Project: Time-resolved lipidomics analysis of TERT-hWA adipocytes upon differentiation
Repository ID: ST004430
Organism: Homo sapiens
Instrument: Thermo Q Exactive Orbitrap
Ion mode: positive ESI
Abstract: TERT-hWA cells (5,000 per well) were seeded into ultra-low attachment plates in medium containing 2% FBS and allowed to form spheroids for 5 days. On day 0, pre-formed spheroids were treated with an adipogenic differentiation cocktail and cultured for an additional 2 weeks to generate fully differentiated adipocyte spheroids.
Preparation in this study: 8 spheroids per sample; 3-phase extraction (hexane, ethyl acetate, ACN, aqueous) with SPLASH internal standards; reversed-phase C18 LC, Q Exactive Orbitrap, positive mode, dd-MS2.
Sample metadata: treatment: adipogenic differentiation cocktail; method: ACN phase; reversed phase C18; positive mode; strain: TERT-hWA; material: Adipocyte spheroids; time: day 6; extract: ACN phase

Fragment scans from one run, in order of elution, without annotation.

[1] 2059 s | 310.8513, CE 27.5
Product m/z, int
50.5354, 26
65.7554, 32
66.4248, 210
66.4267, 122
93.3399, 31
97.0080, 95
98.4955, 33
163.3245, 32
164.9208, 999
187.4968, 40

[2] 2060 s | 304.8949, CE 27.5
Product m/z, int
90.9772, 999
97.0058, 78
97.0090, 81
101.0971, 32
124.8434, 33
127.0595, 33
164.9208, 77
183.1846, 36
201.9299, 45
217.8009, 39
223.1468, 39
226.0745, 36
230.1092, 48

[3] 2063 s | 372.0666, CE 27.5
Product m/z, int
58.0268, 284
82.0029, 269
90.9773, 310
97.0077, 999
98.9847, 844
174.9921, 464
250.8833, 266
306.9589, 300
312.1158, 316
327.0795, 484
339.2461, 293

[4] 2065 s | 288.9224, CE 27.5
Product m/z, int
66.0114, 29
66.0134, 77
90.9773, 999
97.0076, 30
220.9349, 176

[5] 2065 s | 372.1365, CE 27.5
Product m/z, int
65.8888, 145
65.8904, 999
73.0292, 72
90.9773, 102
97.0068, 321
98.9847, 152
174.9928, 170
216.8158, 62
227.0263, 70
235.0501, 73
251.0000, 72
290.1564, 74
327.0782, 231

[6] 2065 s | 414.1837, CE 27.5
Product m/z, int
66.0230, 999
66.0249, 406
77.9853, 124
80.0633, 109
80.9484, 116
81.0950, 102
86.0815, 112
90.9773, 204
97.0056, 167
97.0089, 273
164.9208, 187
182.8283, 140
220.9351, 111
276.1938, 114
306.2197, 117
327.0776, 264

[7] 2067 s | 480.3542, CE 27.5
Product m/z, int
77.0612, 356
82.9337, 379
97.0052, 408
97.0080, 999
130.8825, 401
131.9235, 384
153.8339, 490
295.7986, 423
341.8246, 420
398.4124, 402
404.7469, 375
437.9866, 503

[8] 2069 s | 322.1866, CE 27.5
Product m/z, int
70.9858, 202
83.0586, 221
97.0077, 999
148.9412, 228
157.0498, 437
161.8966, 202
174.1478, 207
180.8944, 460
187.0965, 395

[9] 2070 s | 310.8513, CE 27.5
Product m/z, int
97.0082, 71
106.9510, 35
133.9893, 32
164.9209, 999
166.1415, 34
214.0022, 31
214.9591, 40
220.8323, 29

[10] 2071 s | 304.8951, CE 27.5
Product m/z, int
90.9773, 999
91.8715, 31
92.9732, 30
97.0063, 82
97.0091, 44
104.0371, 28
121.8854, 32
146.9056, 33
156.9681, 34
164.9209, 51
194.2016, 34
196.1259, 39

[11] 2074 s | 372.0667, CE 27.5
Product m/z, int
56.0480, 329
73.0022, 302
90.9775, 386
95.0559, 298
97.0055, 402
97.0081, 557
98.9847, 945
174.0192, 335
174.9925, 885
281.1413, 280
283.8433, 317
327.0787, 999
327.2825, 327
343.2488, 346

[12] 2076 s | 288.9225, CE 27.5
Product m/z, int
90.9773, 999
97.0068, 25
220.9348, 151

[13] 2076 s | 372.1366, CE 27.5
Product m/z, int
65.8893, 414
65.8912, 999
90.9772, 278
97.0077, 475
98.9848, 362
112.1196, 110
164.9208, 218
169.1173, 114
174.9922, 105
327.0792, 171
356.7995, 114

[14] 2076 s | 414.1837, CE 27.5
Product m/z, int
60.0395, 73
66.0243, 999
68.9858, 77
80.9485, 103
90.9772, 144
97.0083, 262
164.9211, 160
168.9528, 92
220.9353, 92
222.7781, 82
327.0783, 185
369.1258, 193

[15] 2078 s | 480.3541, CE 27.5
Product m/z, int
65.9927, 999
97.0056, 104
97.0083, 286
164.9210, 87
167.2113, 76
359.2822, 85
460.2178, 89

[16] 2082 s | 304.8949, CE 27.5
Product m/z, int
77.9253, 30
90.9773, 999
96.9253, 25
97.0064, 82
98.0356, 27
133.9754, 31
164.9208, 83
226.0974, 31
236.9076, 35
257.8849, 30

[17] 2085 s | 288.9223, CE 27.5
Product m/z, int
90.9773, 999
97.0075, 24
220.9348, 173

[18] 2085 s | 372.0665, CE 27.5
Product m/z, int
57.9429, 284
70.0739, 320
90.9774, 339
97.0064, 999
98.9848, 927
142.1652, 344
174.9922, 553
189.7882, 343
257.0780, 336
327.0789, 926
329.1301, 389
341.1171, 361

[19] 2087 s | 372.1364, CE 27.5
Product m/z, int
90.9773, 999
97.0083, 965
98.9848, 799
112.9678, 256
123.9720, 248
128.0274, 240
141.8539, 285
164.9203, 359
168.1783, 250
174.9927, 517
175.9979, 269
206.8573, 248
254.0100, 266
256.2082, 253
327.0789, 589

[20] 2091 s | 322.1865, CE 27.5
Product m/z, int
83.0030, 326
88.9624, 310
97.0062, 999
113.8513, 291
121.1119, 291
157.0495, 399
164.9210, 380
180.8949, 549
187.0969, 532
262.9728, 269
267.1031, 272
301.1495, 323

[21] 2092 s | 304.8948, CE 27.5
Product m/z, int
63.9210, 25
90.9773, 999
97.0063, 97
164.9207, 44
203.1289, 33
211.7547, 26
218.9002, 26

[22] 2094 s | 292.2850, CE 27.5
Product m/z, int
85.1017, 258
97.0076, 852
114.0109, 161
164.9208, 999
224.8763, 241
266.7871, 184

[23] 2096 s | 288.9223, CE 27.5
Product m/z, int
90.9773, 999
220.9348, 169

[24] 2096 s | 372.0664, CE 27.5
Product m/z, int
61.9907, 322
73.0399, 320
80.0744, 321
87.8881, 324
90.9771, 531
97.0053, 382
97.0082, 937
98.9847, 999
133.9276, 371
174.9923, 807
313.7167, 326
321.6987, 331
327.0780, 958

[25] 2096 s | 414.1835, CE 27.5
Product m/z, int
66.0083, 999
78.8991, 94
90.9774, 152
97.0067, 286
114.8667, 88
164.9206, 200
262.1052, 97
280.7525, 92
289.7760, 89
327.0787, 308
369.1254, 133

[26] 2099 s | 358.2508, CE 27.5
Product m/z, int
58.9754, 76
66.0251, 999
90.9772, 129
91.0549, 858
97.0081, 272
104.8806, 76
104.9529, 81
149.0237, 284
164.9209, 576
173.9777, 87
201.0984, 86
215.0841, 230
221.9384, 97
222.8796, 517
232.9089, 139
233.7952, 90
261.3065, 93
301.8016, 78

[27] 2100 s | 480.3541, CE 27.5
Product m/z, int
55.9748, 191
63.0909, 203
72.9056, 205
84.0167, 233
90.9772, 305
97.0070, 999
98.0890, 211
109.9847, 266
178.9882, 265
211.0156, 206
271.7492, 272
326.0596, 213
334.4079, 255
346.6664, 217
361.0192, 216
409.8350, 260
464.3728, 275
